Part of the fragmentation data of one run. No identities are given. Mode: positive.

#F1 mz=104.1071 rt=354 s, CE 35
60.2750 79, 83.6032 32, 86.1020 421, 87.1324 999

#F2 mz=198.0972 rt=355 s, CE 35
145.1085 22, 157.1053 35, 163.1551 328, 170.0272 154, 180.0585 999, 180.8395 51

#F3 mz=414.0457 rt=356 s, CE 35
293.9725 999, 323.9705 83

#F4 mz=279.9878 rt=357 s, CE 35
178.0295 61, 193.1878 28, 197.9923 358, 220.0189 43, 225.9661 55, 233.9861 779, 238.8278 37, 243.8644 999, 261.0983 90, 261.9085 176

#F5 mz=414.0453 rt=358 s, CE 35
294.0117 999, 324.0156 116

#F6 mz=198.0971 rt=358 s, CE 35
157.0536 29, 162.9910 319, 170.1474 101, 180.0671 999, 180.9441 47

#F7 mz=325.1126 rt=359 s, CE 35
109.1346 72, 127.1482 191, 145.0656 485, 162.9228 999, 235.0465 132, 264.9091 185, 271.1575 383, 288.9556 430, 294.9495 68, 307.0764 368

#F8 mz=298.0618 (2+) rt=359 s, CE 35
145.0128 53, 162.9778 100, 199.0396 86, 208.0171 999, 235.1049 47, 279.8737 142, 288.9419 741, 354.7733 244, 396.9554 53, 414.8690 73

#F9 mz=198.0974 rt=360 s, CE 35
162.8743 347, 170.0459 79, 180.0841 999, 181.0726 24

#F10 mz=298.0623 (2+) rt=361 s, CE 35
145.1081 36, 162.9750 96, 199.0907 71, 208.0461 665, 279.4103 41, 280.1567 188, 288.9534 999, 354.9471 137, 396.8710 64, 414.8095 75

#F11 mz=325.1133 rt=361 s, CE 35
127.0697 193, 145.0406 511, 162.9304 999, 233.9785 142, 235.0569 297, 265.0686 336, 271.0952 413, 288.7987 726, 294.9163 156, 306.8577 816

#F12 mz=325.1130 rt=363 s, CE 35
162.8766 559, 234.1187 190, 235.0565 199, 258.7964 152, 264.9810 147, 271.0228 461, 288.3236 212, 288.9293 999, 294.9443 205, 307.0187 441

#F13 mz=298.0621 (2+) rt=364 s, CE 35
145.0420 30, 162.9798 49, 199.1080 40, 208.0542 408, 279.9283 230, 289.0100 999, 324.8207 44, 354.8910 62, 397.0195 40, 414.8502 123

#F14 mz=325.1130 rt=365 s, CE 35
145.1247 150, 163.0767 231, 233.9828 173, 235.0649 131, 258.7708 167, 271.0627 340, 288.2875 470, 288.9258 999, 294.9348 125, 306.9932 272

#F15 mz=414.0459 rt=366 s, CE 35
294.0383 105, 306.0961 20, 323.9521 999, 395.9897 91

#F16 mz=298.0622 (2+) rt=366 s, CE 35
144.9691 45, 162.9944 52, 199.0621 33, 207.9963 393, 279.9406 314, 289.0095 999, 324.9061 69, 354.8506 28, 396.9176 42, 414.9260 174

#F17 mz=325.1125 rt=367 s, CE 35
127.1310 79, 145.1060 119, 162.9968 252, 233.9786 236, 258.8535 135, 271.1274 311, 287.9095 369, 288.8096 999, 305.8646 392, 306.9693 148

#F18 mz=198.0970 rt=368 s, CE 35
163.0982 61, 180.0371 999

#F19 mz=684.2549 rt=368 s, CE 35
324.3296 168, 325.1435 136, 342.3214 220, 429.0125 82, 469.0350 52, 479.0218 115, 486.7024 863, 503.3593 311, 504.4711 999, 667.1065 63

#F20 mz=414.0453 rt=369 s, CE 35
294.1236 48, 306.0675 20, 324.0123 999, 395.8342 82

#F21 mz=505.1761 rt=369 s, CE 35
163.0472 324, 281.1083 124, 283.0848 180, 324.6949 421, 342.2931 94, 342.9873 96, 414.6711 193, 486.4540 270, 487.0766 999, 489.0426 299

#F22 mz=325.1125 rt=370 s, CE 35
127.1375 87, 145.0218 115, 163.0354 328, 235.0324 112, 253.0226 137, 271.0229 388, 288.2252 430, 289.0103 999, 295.0043 87, 307.0074 319

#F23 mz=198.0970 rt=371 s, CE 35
157.0835 35, 163.0587 49, 170.0372 22, 180.0154 999, 189.1037 33

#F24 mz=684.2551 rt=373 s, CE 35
324.3290 230, 324.9973 199, 341.1371 89, 342.9151 69, 370.8419 80, 485.4722 70, 486.6796 999, 503.7582 98, 504.8467 170, 667.4114 107

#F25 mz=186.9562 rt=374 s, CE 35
97.0298 170, 115.0899 300, 125.0500 246, 128.9983 93, 142.9379 252, 145.9512 999, 163.8880 101, 169.1116 27

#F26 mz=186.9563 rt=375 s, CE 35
97.0547 170, 115.0798 309, 124.9858 238, 129.0314 84, 142.0892 22, 142.9965 255, 145.9866 999, 163.9448 112

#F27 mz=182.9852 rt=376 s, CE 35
139.1262 45, 141.9905 999

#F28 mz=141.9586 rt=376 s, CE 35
98.0656 999, 114.0935 108

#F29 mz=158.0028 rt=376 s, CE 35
107.0704 317, 117.0538 999

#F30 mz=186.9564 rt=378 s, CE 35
97.0439 150, 115.0114 293, 124.9917 222, 128.9773 88, 142.9319 242, 145.9579 999, 164.0018 95

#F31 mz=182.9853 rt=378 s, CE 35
139.0633 51, 142.0144 999, 165.0455 23

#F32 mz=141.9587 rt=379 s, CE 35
98.0423 999, 113.9649 111

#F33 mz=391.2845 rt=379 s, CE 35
149.0709 999, 167.0753 234, 259.7652 43, 278.2968 32, 279.0347 285, 372.9239 37

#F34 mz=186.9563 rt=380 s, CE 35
97.0472 145, 115.0347 297, 125.1013 248, 129.0581 93, 142.9131 245, 145.9719 999, 164.0226 97, 169.0748 31

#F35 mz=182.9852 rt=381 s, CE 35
139.0914 48, 141.9957 999, 159.9807 21, 165.0943 23

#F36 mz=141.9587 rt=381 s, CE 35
98.0430 999, 114.1031 106

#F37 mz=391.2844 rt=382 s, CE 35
149.0687 999, 167.0536 208, 278.2737 51, 278.9565 222

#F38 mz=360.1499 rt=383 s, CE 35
162.9437 46, 180.0678 56, 198.1521 46, 276.8370 60, 289.1156 143, 306.8936 117, 324.0740 305, 324.8308 999, 341.9413 135, 342.7546 748

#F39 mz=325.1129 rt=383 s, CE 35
97.1231 120, 127.0524 474, 144.9753 610, 163.0774 741, 252.9990 56, 258.7952 175, 271.0797 246, 279.0043 61, 288.8043 999, 306.8802 304

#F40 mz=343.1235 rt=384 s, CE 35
145.0573 28, 191.0941 45, 288.8794 142, 296.8091 110, 301.8869 103, 306.2560 50, 307.0183 26, 313.1976 36, 324.7931 999, 327.2624 131

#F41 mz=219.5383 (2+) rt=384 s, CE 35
145.1826 120, 163.1446 29, 187.0792 41, 190.1012 105, 199.0419 999, 207.7609 45, 210.5522 56, 234.9664 47, 275.2071 42, 275.8496 258

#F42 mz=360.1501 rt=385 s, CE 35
163.0392 43, 180.0784 67, 198.1342 61, 276.7836 60, 289.0489 119, 306.8954 117, 323.2289 39, 324.1777 254, 324.8549 999, 341.1080 32

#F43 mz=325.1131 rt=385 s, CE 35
97.0591 113, 127.0997 470, 144.9544 631, 163.0114 874, 258.1812 109, 258.9589 170, 270.9706 297, 288.2365 277, 288.9034 999, 307.0631 197

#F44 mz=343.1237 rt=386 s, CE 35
163.0329 78, 288.8636 147, 301.9000 52, 305.6711 61, 307.1419 32, 323.9953 131, 324.9042 999, 326.0326 25, 327.2547 47, 328.0283 40

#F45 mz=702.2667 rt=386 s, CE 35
370.9677 312, 428.7827 721, 509.1694 999, 683.3808 606

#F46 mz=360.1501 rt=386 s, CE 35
198.0167 135, 271.2734 74, 280.2495 101, 308.2202 49, 315.7836 61, 320.0026 25, 325.3771 569, 326.0684 547, 342.6505 59, 343.7027 999

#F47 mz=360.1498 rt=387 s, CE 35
180.0697 57, 198.0826 49, 276.7483 68, 288.8111 156, 306.2252 45, 307.0279 99, 324.0729 205, 324.7965 999, 342.0759 213, 342.8260 690

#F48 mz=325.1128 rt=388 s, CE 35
97.0984 85, 145.0055 508, 162.9909 812, 247.0910 64, 253.0396 94, 258.7296 194, 270.9522 358, 288.0819 150, 288.8869 999, 306.8255 202

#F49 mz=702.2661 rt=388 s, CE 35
684.3938 999

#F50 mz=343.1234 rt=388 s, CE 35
127.0513 40, 163.0679 52, 287.1590 48, 288.8598 100, 296.8976 39, 301.3369 25, 323.9695 196, 324.8770 999, 326.9283 68

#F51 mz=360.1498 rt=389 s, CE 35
162.2109 99, 271.0859 163, 279.7336 208, 288.7797 125, 290.1966 158, 305.8906 72, 307.2716 105, 325.7628 999, 332.6954 88, 344.2474 125

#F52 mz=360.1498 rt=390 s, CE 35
180.1428 51, 198.1735 50, 276.8378 55, 288.9452 130, 306.3013 43, 306.9962 88, 323.9012 137, 324.7628 999, 342.0281 110, 342.7136 714

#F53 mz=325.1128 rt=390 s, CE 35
127.1173 454, 144.9436 615, 162.9007 868, 247.0391 113, 253.0880 69, 271.1561 204, 286.9530 33, 288.0703 103, 288.8979 999, 306.8388 262

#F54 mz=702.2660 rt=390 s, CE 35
297.1062 431, 371.0302 429, 445.0402 565, 522.0585 99, 638.6880 281, 683.9931 999

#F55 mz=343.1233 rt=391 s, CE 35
119.1425 23, 241.1758 30, 258.8077 58, 276.7470 83, 289.0771 75, 298.1726 102, 306.8984 64, 324.2065 276, 324.9072 999, 326.9966 48

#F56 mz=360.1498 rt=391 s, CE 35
271.0769 223, 273.7756 120, 289.2473 314, 290.1951 204, 307.2902 229, 307.9733 191, 325.1822 999, 326.0078 903, 343.1648 657, 343.8533 928

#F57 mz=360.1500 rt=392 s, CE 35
162.9784 29, 180.0995 52, 198.1433 48, 258.9064 29, 288.9387 126, 306.6747 118, 324.0332 123, 324.7690 999, 342.0699 172, 342.7943 680

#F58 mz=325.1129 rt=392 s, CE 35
127.0396 453, 144.9170 545, 163.0943 709, 246.9424 93, 253.0131 58, 258.8502 189, 270.9563 253, 287.9863 115, 288.9879 999, 307.0131 187

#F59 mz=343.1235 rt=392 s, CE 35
127.1137 89, 144.8863 47, 259.2290 80, 283.2430 71, 288.7979 139, 297.3413 121, 301.8450 46, 324.2456 330, 324.9525 999, 327.0538 66

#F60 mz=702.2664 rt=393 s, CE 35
430.2341 255, 444.9858 250, 581.9680 304, 666.6772 356, 684.2787 999

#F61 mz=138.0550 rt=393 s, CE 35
57.0014 74, 92.1119 465, 97.0927 999, 117.1171 431, 120.0914 774, 125.9120 112, 129.0497 255

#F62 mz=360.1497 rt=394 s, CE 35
180.1269 42, 198.1068 52, 276.8562 48, 288.8558 150, 306.0515 34, 306.8644 118, 324.0230 194, 324.8474 999, 341.8889 104, 342.8266 784

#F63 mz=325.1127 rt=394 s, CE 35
97.0915 154, 127.0627 777, 145.0810 727, 163.0419 948, 258.9704 262, 271.0478 255, 279.1305 97, 288.2418 277, 288.8978 999, 306.8123 441

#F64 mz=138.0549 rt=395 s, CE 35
69.1000 98, 85.0509 120, 94.1220 813, 97.0690 936, 109.0553 340, 110.1199 650, 111.0475 68, 120.1338 999, 120.9872 45, 129.1040 337

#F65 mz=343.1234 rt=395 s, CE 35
153.1729 101, 272.0527 79, 296.9888 117, 301.8899 109, 310.9907 106, 323.9885 164, 324.8044 999, 325.7150 105, 327.2010 234, 329.3951 92

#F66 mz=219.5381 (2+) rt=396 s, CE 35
145.0719 146, 147.9669 77, 163.0678 51, 177.9988 56, 186.9315 61, 190.0175 104, 198.9550 999, 201.2367 58, 210.5470 52, 275.7836 282

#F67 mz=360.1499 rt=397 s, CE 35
163.0140 36, 180.1194 48, 198.1507 52, 258.9498 34, 276.7671 52, 289.0762 118, 307.0329 94, 324.7384 999, 341.8815 92, 342.8508 676

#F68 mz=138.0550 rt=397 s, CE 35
97.0928 999, 101.1210 29, 111.1437 62, 116.1317 49, 118.0592 57, 119.0937 38, 120.0543 615, 121.1508 81, 125.9538 43, 128.8420 138

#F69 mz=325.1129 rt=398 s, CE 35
127.0394 761, 144.9847 889, 162.9323 885, 259.1446 117, 271.0582 335, 279.0996 110, 280.8627 133, 288.2263 207, 288.8890 999, 306.9009 874

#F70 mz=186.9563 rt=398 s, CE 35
97.1335 175, 115.0788 287, 125.0414 241, 129.1353 84, 141.0717 77, 142.9343 237, 145.9892 999, 163.9036 95, 169.1581 39, 170.1462 71

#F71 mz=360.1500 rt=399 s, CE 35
163.0509 27, 180.0564 47, 198.1444 46, 288.3344 29, 289.0497 92, 306.8816 103, 323.7373 116, 324.7570 999, 342.0271 172, 342.7859 684

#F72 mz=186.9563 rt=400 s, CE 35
97.0421 150, 115.0164 267, 125.0735 223, 128.9861 87, 141.0578 48, 142.9277 254, 145.9445 999, 163.9893 98, 169.0768 41, 170.1992 34

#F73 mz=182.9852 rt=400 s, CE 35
139.0985 45, 141.9690 999, 165.0464 26

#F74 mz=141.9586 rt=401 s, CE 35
98.0972 999, 114.1511 100

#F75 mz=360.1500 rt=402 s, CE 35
198.1259 88, 258.7147 45, 289.1124 55, 306.8316 127, 318.9746 58, 323.0550 42, 323.9716 92, 324.7988 999, 341.9020 183, 342.8430 785

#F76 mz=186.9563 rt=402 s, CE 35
97.0547 173, 114.9992 298, 125.0893 236, 128.9707 98, 135.9707 21, 142.9925 228, 145.9763 999, 164.0094 102

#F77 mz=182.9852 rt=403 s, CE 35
139.1182 49, 141.9889 999, 159.8699 24

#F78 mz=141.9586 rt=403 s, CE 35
98.0524 999, 114.0697 111

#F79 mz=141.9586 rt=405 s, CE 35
98.0257 999, 114.0139 108

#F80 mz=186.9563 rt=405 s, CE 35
97.0425 157, 115.0143 274, 124.9948 221, 129.0904 91, 142.9633 217, 145.9579 999, 163.9814 97, 169.0179 27

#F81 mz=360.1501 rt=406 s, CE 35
162.9008 68, 198.1012 96, 258.8605 55, 289.1700 82, 306.9195 160, 318.9056 59, 324.1901 280, 324.8510 999, 341.8740 327, 342.7941 750

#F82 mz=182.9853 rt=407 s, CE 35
139.1229 46, 142.0064 999, 159.8365 24, 165.0520 26

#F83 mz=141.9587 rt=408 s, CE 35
98.0424 999, 114.0370 98

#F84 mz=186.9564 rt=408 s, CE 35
88.1157 24, 97.0481 166, 115.1137 314, 125.0771 237, 128.9878 90, 142.1398 20, 143.1123 262, 145.9622 999, 164.0111 97, 169.1161 26

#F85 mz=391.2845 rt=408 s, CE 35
149.0486 999, 167.0725 251, 259.8788 44, 278.9933 220

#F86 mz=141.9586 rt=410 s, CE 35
98.0214 999, 114.0561 93

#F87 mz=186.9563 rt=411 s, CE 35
97.0645 161, 114.9818 300, 125.0693 220, 129.0582 69, 136.0597 25, 143.1243 193, 145.9588 999, 163.9939 88, 169.1163 21

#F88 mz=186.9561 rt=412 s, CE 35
88.0679 23, 97.0471 159, 115.0047 296, 125.0773 244, 129.0665 92, 136.0419 21, 142.9066 245, 145.9274 999, 163.9749 90

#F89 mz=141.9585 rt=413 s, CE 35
98.0586 999, 113.9725 105

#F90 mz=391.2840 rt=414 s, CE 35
149.1517 999, 167.0661 247, 259.8966 54, 260.7137 55, 278.8932 358, 372.8079 36

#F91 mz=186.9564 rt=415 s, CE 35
88.1070 22, 97.0591 163, 115.0059 273, 124.9469 249, 129.0589 90, 142.9961 237, 145.9655 999, 163.8703 103, 169.1556 22

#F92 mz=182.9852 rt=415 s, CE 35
139.0972 42, 141.9783 999, 165.1927 24

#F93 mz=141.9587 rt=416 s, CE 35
98.0592 999, 113.9417 88

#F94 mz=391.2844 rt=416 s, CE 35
149.0447 999, 167.0498 225, 259.7345 30, 278.8649 323, 372.7495 28

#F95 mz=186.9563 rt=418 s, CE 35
97.0522 167, 115.0114 283, 125.0294 247, 129.0329 89, 142.9622 243, 145.9944 999, 163.9623 101

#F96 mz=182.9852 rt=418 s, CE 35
139.0428 47, 142.0075 999, 159.9165 21, 165.1334 30

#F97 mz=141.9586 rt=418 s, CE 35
98.0613 999, 114.0131 91

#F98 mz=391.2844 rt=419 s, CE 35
149.0977 999, 167.0753 199, 260.2554 82, 278.3380 23, 279.0718 276, 372.9713 49

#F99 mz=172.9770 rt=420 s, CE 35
97.0936 23, 114.0492 24, 115.1314 22, 124.9709 20, 127.0280 999, 129.0050 79, 132.1645 65, 142.9662 818, 145.0790 60, 155.0885 54

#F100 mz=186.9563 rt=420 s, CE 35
88.1217 26, 97.0403 159, 114.9850 284, 124.9567 245, 129.1049 84, 141.0913 27, 143.1517 201, 145.9913 999, 163.8837 98, 169.1800 22

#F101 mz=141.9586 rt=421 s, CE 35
98.0195 999, 113.9992 110

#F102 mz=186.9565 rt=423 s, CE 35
97.0439 153, 114.9849 302, 125.0854 238, 128.9960 87, 142.9438 261, 145.9740 999, 163.9139 96, 169.0135 38

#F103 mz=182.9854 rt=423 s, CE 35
139.0316 60, 141.9934 999, 165.1923 22

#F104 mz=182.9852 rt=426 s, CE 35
139.0896 58, 142.0023 999, 165.0044 26

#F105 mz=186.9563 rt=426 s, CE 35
97.0417 171, 115.0186 298, 125.0506 223, 129.0943 83, 136.0704 21, 142.9259 290, 145.9584 999, 163.9099 99, 169.1486 31

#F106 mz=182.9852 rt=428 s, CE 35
139.0682 54, 142.0208 999, 159.8046 20

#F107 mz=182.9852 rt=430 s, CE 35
139.0627 45, 142.0534 999

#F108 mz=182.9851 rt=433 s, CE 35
139.0141 47, 141.9963 999

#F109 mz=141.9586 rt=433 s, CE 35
98.0338 999, 114.0461 110

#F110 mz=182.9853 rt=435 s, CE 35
139.0310 40, 142.0080 999, 166.9951 26

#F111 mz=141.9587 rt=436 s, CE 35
98.0409 999, 114.0223 110

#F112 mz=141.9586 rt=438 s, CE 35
98.0224 999, 113.9706 91

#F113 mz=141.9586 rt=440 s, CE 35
98.0443 999, 114.0410 97

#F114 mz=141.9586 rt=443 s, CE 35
98.0007 999, 114.0881 98

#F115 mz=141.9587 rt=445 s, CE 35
98.0238 999, 114.0495 90

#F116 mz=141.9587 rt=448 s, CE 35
98.0331 999, 114.0361 99

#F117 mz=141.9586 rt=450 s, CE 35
98.0284 999, 113.9799 95

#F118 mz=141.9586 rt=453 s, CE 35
98.0362 999, 113.9905 97

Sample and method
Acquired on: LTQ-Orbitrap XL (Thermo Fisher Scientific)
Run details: a blank or control run
Data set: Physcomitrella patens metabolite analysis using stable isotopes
